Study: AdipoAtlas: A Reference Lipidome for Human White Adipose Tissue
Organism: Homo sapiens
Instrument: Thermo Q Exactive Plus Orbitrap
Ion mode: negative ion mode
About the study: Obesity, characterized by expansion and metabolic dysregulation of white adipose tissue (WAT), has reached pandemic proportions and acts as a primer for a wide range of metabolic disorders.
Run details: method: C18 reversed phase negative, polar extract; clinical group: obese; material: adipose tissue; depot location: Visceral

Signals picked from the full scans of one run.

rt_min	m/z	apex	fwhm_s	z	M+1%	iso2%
24.00	112.999	4.1e4	11	-	-	-
24.04	205.014	4.9e4	6	-	-	-
24.06	181.976	4.2e4	15	-	-	-
24.07	160.976	1.8e5	22	-	-	-
24.07	112.983	5.3e4	3	-	-	-
24.15	115.920	2.0e5	6	-	-	-
24.15	231.931	2.0e5	206	-	-	-
24.16	160.976	2.2e5	7	-	-	-
24.16	128.035	7.2e4	412	-	-	-
24.16	105.017	1.0e5	259	-	-	-
24.16	205.014	7.2e4	8	-	-	-
24.16	204.017	5.9e4	18	-	-	-
24.16	104.021	5.0e4	20	-	-	-
24.17	204.124	1.2e5	20	-	-	-
24.17	451.291	1.0e5	226	-	-	-
24.17	138.987	6.1e4	17	-	-	-
24.21	205.014	5.8e4	7	-	-	-
24.23	160.976	1.9e5	3	-	-	-
24.25	187.942	8.4e4	413	-	-	-
24.28	160.976	1.8e5	5	-	-	-
24.30	139.007	3.1e5	8	-	-	-
24.31	761.597	6.6e4	30	1	60	-
24.31	181.976	4.2e4	10	-	-	-
24.36	589.901	1.0e5	25	-	-	-
24.37	502.849	4.5e4	24	-	-	-
24.38	160.976	1.9e5	5	-	-	-
24.39	657.888	5.7e4	21	-	-	-
24.45	718.855	1.0e5	23	1	24	-
24.46	656.885	4.6e5	23	-	-	-
24.46	510.881	3.9e5	25	-	-	-
24.46	578.868	3.1e5	23	-	-	-
24.46	792.860	1.4e5	22	-	-	-
24.46	714.843	1.4e5	20	-	-	-
24.46	604.871	1.2e5	25	1	12	-
24.46	782.831	8.2e4	21	-	-	-
24.46	500.852	7.8e4	23	-	-	-
24.46	786.842	6.8e4	21	-	-	-
24.46	594.842	5.7e4	20	-	-	-
24.46	640.838	5.6e4	23	-	-	-
24.46	928.834	4.5e4	20	-	-	-
24.46	570.837	4.3e4	22	-	-	-
24.46	704.815	4.3e4	18	-	-	-
24.47	724.872	2.4e5	23	1	13	-
24.47	646.856	2.1e5	21	1	13	-
24.47	580.865	1.0e5	22	-	-	-
24.47	634.890	8.4e4	24	-	-	-
24.47	537.900	7.6e4	21	-	-	-
24.47	740.846	6.3e4	19	-	-	-
24.47	702.877	5.5e4	22	-	-	-
24.47	850.818	4.7e4	19	-	-	-
24.48	158.975	4.4e5	21	-	-	-
24.49	556.874	4.5e4	23	-	-	-
24.51	648.852	6.3e4	20	-	-	-
24.52	568.840	7.2e4	22	-	-	-
24.53	115.920	3.0e5	68	-	-	-
24.53	263.877	5.8e4	19	-	-	-
24.53	605.887	5.1e4	20	-	-	-
24.54	572.851	7.7e4	24	-	-	-
24.55	860.847	7.4e4	20	-	-	-
24.56	650.868	1.8e5	24	1	17	-
24.56	672.859	9.1e4	23	-	-	-
24.56	636.827	5.0e4	19	-	-	-
24.56	708.826	4.6e4	22	-	-	-
24.56	420.899	4.3e4	24	-	-	-
24.59	139.007	3.2e5	16	-	-	-
24.63	228.963	1.0e5	78	-	-	-
24.67	160.976	2.1e5	19	1	5	-
24.68	205.014	6.5e4	20	-	-	-
24.73	157.012	1.8e5	441	-	-	-
24.73	204.017	5.7e4	19	-	-	-
24.80	113.989	2.2e5	359	-	-	-
24.86	160.976	2.1e5	9	-	-	-
24.87	112.983	4.6e4	3	-	-	-
24.87	181.976	4.6e4	3	-	-	-
24.93	160.976	2.1e5	12	-	-	-
24.97	181.976	4.7e4	8	-	-	-
24.98	648.853	7.9e4	157	-	-	-
25.12	158.975	4.4e5	5	-	-	-
25.12	159.975	7.5e4	158	-	-	-
25.15	782.831	1.1e5	157	-	-	-
25.15	432.865	7.9e4	159	-	-	-
25.15	318.952	7.9e4	205	-	-	-
25.15	526.855	7.1e4	161	-	-	-
25.16	308.916	2.6e5	197	-	-	-
25.16	646.856	2.2e5	160	-	-	-
25.21	453.926	1.6e5	197	-	-	-
25.21	228.903	7.4e4	161	-	-	-
25.24	160.976	2.1e5	22	-	-	-
25.25	580.865	1.2e5	159	-	-	-
25.27	454.927	6.8e4	164	-	-	-
25.28	714.843	1.5e5	160	-	-	-
25.33	673.875	4.1e4	56	-	-	-
25.34	181.976	4.2e4	14	-	-	-
25.38	115.921	2.9e5	128	-	-	-
25.42	230.900	5.3e4	159	-	-	-
25.48	165.979	2.0e5	199	-	-	-
25.48	181.976	4.2e4	5	-	-	-
25.50	160.976	2.0e5	4	-	-	-
25.51	139.007	2.9e5	174	-	-	-
25.53	112.999	4.1e4	11	-	-	-
25.54	134.865	9.8e5	3	-	-	-
25.56	792.860	1.5e5	160	-	-	-
25.56	704.815	4.8e4	49	-	-	-
25.68	160.976	1.9e5	5	-	-	-
25.71	238.931	5.8e5	354	-	-	-
25.71	160.976	2.0e5	4	-	-	-
25.71	537.900	7.9e4	160	-	-	-
25.72	134.865	1.0e6	11	-	-	-
25.77	160.976	2.0e5	2	-	-	-
25.79	134.865	1.0e6	8	-	-	-
25.82	160.976	2.0e5	3	-	-	-
25.88	160.976	2.2e5	5	-	-	-
25.88	197.963	1.1e5	164	-	-	-
25.88	401.925	1.1e5	162	-	-	-
25.89	442.894	5.0e5	163	-	-	-
25.89	578.869	3.7e5	160	-	-	-
25.89	240.929	2.0e5	348	-	-	-
25.89	134.865	1.1e6	11	-	-	-
25.89	512.878	1.5e5	161	-	-	-
25.89	568.840	8.3e4	153	-	-	-
25.92	522.914	6.4e4	162	-	-	-
25.95	160.976	2.2e5	2	-	-	-
25.95	428.961	4.7e4	161	-	-	-
25.99	181.976	4.1e4	4	-	-	-
26.00	160.976	2.1e5	4	-	-	-
26.02	500.852	9.4e4	159	-	-	-
26.03	134.865	1.1e6	7	-	-	-
26.07	364.877	7.7e4	161	-	-	-
26.08	181.976	4.4e4	5	-	-	-
26.08	104.954	2.3e5	356	-	-	-
26.09	160.976	2.1e5	5	-	-	-
26.10	134.865	1.0e6	6	-	-	-
26.10	385.938	1.5e5	342	-	-	-
26.12	556.874	5.0e4	159	-	-	-
26.14	366.874	6.1e4	156	-	-	-
26.14	160.976	2.2e5	7	-	-	-
26.14	181.976	4.4e4	27	-	-	-
26.15	444.891	1.8e5	162	-	-	-
26.17	134.865	1.1e6	10	-	-	-
26.17	374.906	4.8e5	164	-	-	-
26.21	376.903	1.7e5	164	-	-	-
26.24	502.849	5.8e4	159	-	-	-
26.24	511.884	4.9e4	121	-	-	-
26.26	160.976	2.0e5	3	-	-	-
26.26	114.990	9.0e4	356	-	-	-
26.27	265.950	9.7e4	161	-	-	-
26.28	134.865	1.1e6	5	-	-	-
26.29	850.818	5.8e4	61	-	-	-
26.29	434.862	5.6e4	158	-	-	-
26.34	469.912	1.0e5	161	-	-	-
26.35	605.888	6.9e4	156	-	-	-
26.36	134.865	1.1e6	5	-	-	-
26.36	662.829	4.5e4	113	-	-	-
26.38	160.976	2.2e5	11	-	-	-
26.40	134.865	1.1e6	4	-	-	-
26.46	134.865	1.1e6	5	-	-	-
26.46	299.919	5.4e4	305	-	-	-
26.46	205.014	4.4e4	38	-	-	-
26.48	333.938	1.5e5	162	-	-	-
26.49	458.868	6.3e4	161	-	-	-
26.50	160.976	2.2e5	7	-	-	-
26.56	134.865	1.1e6	7	-	-	-
26.59	102.957	5.8e5	358	-	-	-
26.59	306.919	7.4e5	351	-	-	-
26.59	510.881	4.6e5	161	-	-	-
26.59	708.826	7.8e4	121	-	-	-
26.60	160.976	2.2e5	3	-	-	-
26.60	181.976	4.3e4	10	-	-	-
26.62	323.909	5.2e4	159	-	-	-
26.64	160.976	2.2e5	5	-	-	-
26.64	296.890	1.2e5	162	-	-	-
26.64	112.983	6.2e4	8	-	-	-
26.65	443.897	4.1e4	160	-	-	-
26.69	636.827	6.2e4	157	-	-	-
26.72	160.976	2.1e5	9	-	-	-
26.75	488.886	5.0e4	161	-	-	-
26.77	155.874	1.0e5	204	-	-	-
26.77	496.949	4.6e4	161	-	-	-
26.77	181.976	4.5e4	3	-	-	-
26.82	594.842	6.4e4	121	-	-	-
26.83	504.864	1.6e5	120	-	-	-
26.83	265.875	5.1e4	77	-	-	-
26.85	570.837	5.9e4	158	-	-	-
26.88	160.976	2.2e5	7	-	-	-
26.88	579.872	4.4e4	69	-	-	-
26.91	292.987	6.4e4	283	-	-	-
26.93	112.987	6.4e4	6	-	-	-
26.94	205.014	4.2e4	44	-	-	-
26.95	170.944	1.2e5	343	-	-	-
26.97	172.941	4.7e4	161	-	-	-
27.00	160.976	2.1e5	7	-	-	-
27.00	360.974	6.6e4	168	-	-	-
27.01	716.839	4.1e4	39	-	-	-
27.08	436.877	1.4e5	123	-	-	-
27.08	307.922	4.5e4	162	-	-	-
27.13	160.976	2.2e5	5	-	-	-
27.16	574.848	5.4e4	32	-	-	-
27.16	438.874	4.8e4	74	-	-	-
27.23	112.987	7.0e4	20	-	-	-
27.28	119.947	7.9e4	161	-	-	-
